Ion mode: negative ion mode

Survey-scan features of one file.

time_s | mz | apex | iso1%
271 | 955.131 | 8.1e1 | -
271 | 543.054 | 7.6e1 | -
271 | 511.044 | 4.0e1 | -
271 | 477.042 | 3.9e3 | -
271 | 446.038 | 1.2e3 | -
271 | 478.058 | 1.1e3 | -
271 | 448.065 | 1.1e3 | 28
271 | 447.046 | 8.7e2 | -
271 | 479.057 | 8.4e2 | -
271 | 575.979 | 1.7e2 | 38
271 | 1008.042 | 7.8e1 | 48
272 | 464.070 | 3.4e2 | 18
273 | 510.050 | 5.2e1 | -
274 | 431.187 | 4.9e2 | -
274 | 530.102 | 1.8e2 | -
275 | 931.246 | 9.8e1 | 56
277 | 577.130 | 6.2e3 | -
277 | 578.151 | 2.5e3 | 24
277 | 677.076 | 3.8e2 | -
277 | 1155.311 | 3.6e2 | 65
277 | 640.147 | 7.3e1 | -
277 | 603.603 | 6.2e1 | -
277 | 665.118 | 5.0e1 | -
277 | 676.069 | 3.8e2 | -
277 | 679.071 | 8.5e1 | -
277 | 645.144 | 6.9e1 | -
277 | 630.062 | 6.2e1 | -
277 | 116.927 | 5.8e1 | -
277 | 613.132 | 5.1e1 | -
278 | 651.260 | 7.9e1 | -
279 | 635.270 | 6.6e1 | -
279 | 633.269 | 5.7e1 | -
279 | 385.114 | 6.5e1 | -
281 | 607.160 | 4.3e1 | -
282 | 329.135 | 6.5e1 | -
284 | 771.227 | 1.2e2 | -
287 | 533.159 | 7.2e1 | 32
288 | 463.140 | 1.4e2 | 22
288 | 341.119 | 1.1e2 | 15
288 | 562.058 | 1.6e2 | -
